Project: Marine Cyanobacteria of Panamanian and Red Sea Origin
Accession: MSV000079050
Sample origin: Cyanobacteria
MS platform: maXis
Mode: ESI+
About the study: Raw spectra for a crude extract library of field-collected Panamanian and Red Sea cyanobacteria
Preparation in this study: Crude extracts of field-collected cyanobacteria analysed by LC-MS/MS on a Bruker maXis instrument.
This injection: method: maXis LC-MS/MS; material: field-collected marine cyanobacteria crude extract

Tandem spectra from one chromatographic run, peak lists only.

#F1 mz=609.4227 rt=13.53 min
# m/z	I(rel)
121.0974	3.6
146.1160	10.2
293.1577	3.7
311.2917	4.7
369.2050	4.3
423.3494	2.4
441.2318	6.3
442.2429	2.6
539.2525	3.2
606.4291	5.8
606.4946	2.4
607.5855	9.9
609.4184	100.0

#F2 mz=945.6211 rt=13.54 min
# m/z	I(rel)
503.2465	15.1
504.2461	12.6
521.2549	11.6
538.2623	14.8
565.2418	54.4
566.2435	19.7
606.2520	9.2
607.2534	30.0
608.2677	12.5
609.2604	9.3
626.2708	9.2
667.3175	19.4
668.3258	13.4
831.5872	9.4
885.5558	15.4
941.6821	11.1
943.7241	42.4
945.6121	100.0

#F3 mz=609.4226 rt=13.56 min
# m/z	I(rel)
107.0857	1.7
109.1059	1.7
122.0981	1.3
146.1183	2.9
172.1399	1.8
286.1380	1.8
315.3135	1.8
369.2059	2.5
441.2256	3.7
442.2256	3.1
592.8110	1.7
606.4206	2.5
606.4678	1.8
606.5073	1.3
606.5856	4.3
607.4869	1.8
607.5947	5.3
609.4167	100.0

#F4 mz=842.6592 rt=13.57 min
# m/z	I(rel)
207.1023	54.9
219.0659	28.7
235.0950	39.6
236.0971	28.2
261.0756	42.1
279.0884	100.0
280.0903	32.7
297.0957	26.7
299.0611	28.7
651.4835	38.6
673.4635	39.6
733.4915	41.6
761.5958	34.6
785.5993	27.2
839.5702	32.7
840.5701	34.6
840.6345	71.8
842.6524	85.2

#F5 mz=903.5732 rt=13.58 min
# m/z	I(rel)
459.2149	5.0
473.2326	8.8
487.2499	6.4
515.2427	29.4
516.2476	14.1
520.2430	4.3
547.2706	5.7
575.2650	63.2
576.2672	27.0
577.2694	7.8
593.2751	6.9
660.2929	6.7
661.3015	100.0
662.3044	44.9
663.3078	10.0
871.5375	5.7
872.5445	4.0
903.5613	80.1

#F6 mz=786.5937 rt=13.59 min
# m/z	I(rel)
189.0920	15.0
207.1013	42.0
233.0799	15.8
235.1012	27.1
271.2740	17.9
279.0857	100.0
280.0909	22.0
297.0933	32.9
353.1559	28.0
505.2733	21.4
565.3007	15.4
617.3989	25.9
677.4218	20.2
678.4396	17.3
729.5203	39.5
730.5280	27.6
784.5651	20.8
784.6808	14.4

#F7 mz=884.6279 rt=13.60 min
# m/z	I(rel)
122.0949	22.3
459.2124	27.3
515.2425	36.8
533.2546	38.9
547.2719	20.6
559.2454	21.8
575.2645	53.8
576.2675	21.1
591.2585	50.6
592.2665	76.6
593.2733	100.0
594.2831	21.9
609.2647	24.3
809.5327	19.3
827.5404	89.8
828.5474	65.1
856.5386	19.3
884.6249	39.7

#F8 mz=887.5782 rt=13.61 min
# m/z	I(rel)
459.2121	28.4
515.2416	62.0
516.2454	21.7
533.2510	60.2
534.2529	29.0
559.2346	21.5
575.2619	96.4
576.2654	29.1
591.2565	27.0
592.2652	60.7
593.2705	91.4
594.2758	39.0
609.2692	37.1
827.5439	100.0
828.5457	79.9
884.6186	34.4
885.5486	43.7
885.6163	35.7

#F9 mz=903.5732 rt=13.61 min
# m/z	I(rel)
459.2167	6.2
460.2249	3.8
473.2314	7.7
474.2303	4.1
487.2484	3.8
515.2407	28.8
516.2452	14.4
519.2422	3.5
520.2486	4.6
547.2669	7.2
575.2635	66.4
576.2670	20.4
577.2687	5.9
660.2884	4.8
661.3013	100.0
662.3027	36.1
663.3047	8.9
871.5310	7.2

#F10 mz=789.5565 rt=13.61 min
# m/z	I(rel)
189.0887	5.7
207.0997	5.8
217.0838	6.0
235.0948	4.7
251.0903	7.6
279.0847	24.6
280.0872	5.4
297.0972	8.6
505.2760	6.7
617.3962	8.0
618.3966	5.1
677.4209	14.2
729.5215	18.2
730.5320	8.3
786.5809	8.2
787.5899	10.0
787.7568	4.9
789.5463	100.0

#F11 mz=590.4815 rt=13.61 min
# m/z	I(rel)
151.1480	55.4
262.2469	46.6
341.0966	63.1
348.2533	82.5
543.3710	36.9
556.5252	41.7
575.5020	37.9
587.3956	93.2
587.5351	65.1
588.3705	72.8
588.4255	100.0
588.5298	81.5
588.6087	40.8

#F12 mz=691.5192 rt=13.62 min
# m/z	I(rel)
105.0757	33.3
123.0921	23.4
142.9324	32.3
146.1168	48.8
465.2292	20.9
467.2706	40.3
549.4719	24.9
577.3624	53.3
579.3797	100.0
580.3893	24.4
605.4031	26.4
654.7070	31.4
675.6513	19.9
688.4722	20.4
688.6740	36.3
689.2638	25.9
689.4375	26.9
689.4915	95.0

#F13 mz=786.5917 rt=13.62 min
# m/z	I(rel)
123.1129	14.9
146.1161	15.0
207.0984	27.8
233.0844	13.3
251.0933	19.6
279.0851	100.0
297.0948	41.4
354.1676	12.6
505.2725	12.6
565.2988	19.6
617.4035	50.3
675.4570	16.8
677.4135	40.7
678.4265	21.9
729.5240	80.8
730.5281	22.2
784.5764	16.3
784.7025	14.2

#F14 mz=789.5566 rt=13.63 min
# m/z	I(rel)
189.0925	6.2
207.1028	9.1
217.0853	7.0
233.0798	5.0
235.0970	7.4
251.0899	5.6
261.0779	7.6
279.0880	28.6
297.0967	12.6
298.1026	5.4
617.4028	13.1
618.4092	4.7
677.4249	13.5
729.5289	19.8
730.5325	9.6
786.5812	12.6
787.5878	9.3
789.5504	100.0

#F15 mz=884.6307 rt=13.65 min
# m/z	I(rel)
515.2443	48.7
516.2495	17.0
517.2606	19.2
533.2590	40.2
549.2595	15.8
575.2656	72.9
576.2727	21.5
591.2644	28.0
592.2699	34.2
593.2773	75.4
594.2809	32.6
609.2678	20.2
811.5526	14.7
827.5484	100.0
828.5554	46.1
829.5598	16.5
856.5484	19.6
884.6267	59.1

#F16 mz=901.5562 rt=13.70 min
# m/z	I(rel)
476.2601	18.9
515.2410	9.6
531.2421	24.8
540.2422	9.4
559.2314	17.5
560.2375	9.0
567.2211	12.1
575.2670	24.2
591.2610	72.5
592.2626	28.8
661.3038	15.0
662.3061	9.9
823.5156	15.8
851.5084	11.5
852.5161	15.4
883.5392	31.7
884.5385	25.2
901.5488	100.0

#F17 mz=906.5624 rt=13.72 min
# m/z	I(rel)
503.2454	11.7
504.2463	9.6
515.2436	17.0
531.2422	23.2
532.2422	26.3
559.2335	32.6
560.2390	12.1
567.2230	10.1
575.2624	10.0
591.2609	100.0
592.2625	42.7
593.2715	18.4
824.4990	10.1
885.5430	10.6
902.5491	23.4
903.5646	82.6
904.5654	36.2
906.5572	12.6

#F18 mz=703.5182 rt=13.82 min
# m/z	I(rel)
173.0909	3.2
252.2072	2.3
461.2424	4.2
479.2603	15.5
480.2665	8.1
591.3866	28.9
592.3864	6.5
593.3797	4.6
688.6234	2.1
699.5948	3.3
700.6050	3.9
701.4005	3.0
701.5219	9.0
703.5121	100.0

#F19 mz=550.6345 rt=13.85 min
# m/z	I(rel)
105.0717	3.9
142.9381	5.9
147.1138	3.4
224.2372	3.2
248.2409	2.3
262.2534	12.1
276.2644	3.5
280.2641	2.8
298.3497	5.1
299.3539	3.2
311.2902	2.6
514.4719	2.5
532.5077	8.9
533.2704	3.9
547.3047	2.4
548.5285	4.7
548.6232	4.6
550.6295	100.0

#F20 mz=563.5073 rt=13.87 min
# m/z	I(rel)
264.2708	2.6
281.2915	1.3
310.3128	2.1
311.2821	1.1
560.3807	3.3
560.5134	1.3
561.3935	4.7
563.4997	100.0

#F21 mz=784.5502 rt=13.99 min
# m/z	I(rel)
107.0746	9.8
122.0963	100.0
123.0978	28.9
124.0882	9.2
128.1034	6.6
495.2589	11.8
551.3364	10.4
552.3167	8.7
607.3956	6.4
663.4496	17.1
784.5392	6.9

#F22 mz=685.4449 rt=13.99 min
# m/z	I(rel)
683.5658	100.0

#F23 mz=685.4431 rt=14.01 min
# m/z	I(rel)
122.0974	0.6
334.8172	0.5
363.2690	0.6
496.2710	0.8
497.2735	1.0
608.3948	0.7
612.9135	0.6
664.4521	1.0
665.4667	0.5
674.6864	0.6
682.7131	0.6
683.3045	0.8
685.4352	100.0

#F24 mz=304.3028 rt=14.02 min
# m/z	I(rel)
91.0537	5.3
212.2397	13.7
304.2999	100.0

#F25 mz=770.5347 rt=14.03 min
# m/z	I(rel)
108.0813	100.0
109.0779	17.1
110.0681	4.0
111.0904	3.7
184.0746	8.3
439.2070	3.4
495.2706	6.4
551.3182	4.0
552.3320	5.5
663.4536	7.9
725.3734	14.2
726.3734	16.4
727.3706	15.5
728.3669	4.1
729.3620	3.5
766.7311	4.0
767.5379	6.5
770.5330	4.0

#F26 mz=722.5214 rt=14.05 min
# m/z	I(rel)
439.2052	3.0
495.2697	11.6
496.2701	3.1
551.3300	5.5
552.3347	3.1
607.3982	2.6
663.4579	15.0
664.4567	6.8
685.4386	100.0
686.4421	24.5

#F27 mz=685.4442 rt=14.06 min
# m/z	I(rel)
685.3621	0.7
685.4373	100.0

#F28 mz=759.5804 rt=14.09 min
# m/z	I(rel)
94.0633	4.7
146.1162	4.0
264.2742	4.1
439.2033	7.9
495.2652	9.5
496.2668	7.0
500.3918	4.0
535.3187	8.2
536.3437	4.4
537.3340	7.6
551.3228	11.9
647.4553	14.1
648.4474	10.1
663.4507	22.8
664.4564	14.8
756.5088	4.3
757.6339	8.4
759.5717	100.0

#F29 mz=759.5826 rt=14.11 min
# m/z	I(rel)
122.0970	3.9
146.1162	4.4
236.1510	2.7
474.3831	2.7
495.2613	3.5
496.2498	3.9
503.3672	2.8
504.3672	2.7
535.3167	6.2
551.3291	8.1
647.4501	20.9
648.4528	7.0
663.4507	5.7
664.4563	3.2
755.5868	3.4
756.5889	2.9
757.6482	2.9
759.5715	100.0

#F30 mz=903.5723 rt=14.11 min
# m/z	I(rel)
245.0985	9.0
487.2486	7.5
515.2433	9.3
543.2400	6.9
547.2733	44.7
548.2675	7.5
549.2772	7.0
575.2639	73.6
576.2656	32.0
577.2650	12.6
581.2159	7.5
593.2711	7.2
607.2476	7.6
625.2684	7.0
661.2974	30.1
662.3073	7.5
885.5731	7.8
903.5599	100.0

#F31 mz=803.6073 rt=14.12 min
# m/z	I(rel)
84.0239	6.7
122.0952	5.5
136.1188	6.3
144.0801	9.3
146.1178	100.0
147.1203	13.6
175.1583	6.9
226.2123	5.8
283.2707	5.1
391.2398	3.9
800.5690	6.3
800.6584	12.7
801.6162	6.2
801.6915	7.7

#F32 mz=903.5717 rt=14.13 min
# m/z	I(rel)
487.2452	8.5
492.2552	6.2
515.2422	13.6
531.2453	9.7
532.2264	6.0
547.2679	27.8
548.2720	11.7
575.2656	83.8
576.2651	21.8
577.2740	6.8
607.2458	10.2
661.2975	33.2
662.3035	19.3
663.3269	6.3
900.1851	8.5
900.6929	6.7
901.6955	6.3
903.5593	100.0

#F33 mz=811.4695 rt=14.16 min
# m/z	I(rel)
131.8827	4.2
145.8342	4.0
146.1174	69.8
147.1208	13.2
148.1192	4.6
273.1852	5.7
329.0291	4.9
489.3497	4.2
492.2841	4.0
555.2175	13.1
556.2274	5.4
557.2086	3.9
583.2522	23.5
584.2547	6.4
585.2508	4.6
807.5420	6.6
809.6631	4.0
811.4585	100.0

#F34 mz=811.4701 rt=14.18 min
# m/z	I(rel)
126.9462	4.6
145.1026	3.9
146.1183	30.1
147.1227	10.1
181.0481	4.6
270.9837	7.7
301.2142	4.0
329.0304	7.7
549.4807	4.1
555.2245	20.8
556.2245	6.3
583.2522	20.3
584.2553	8.7
586.2478	4.0
589.4785	4.6
723.4658	3.9
809.5510	4.0
811.4623	100.0
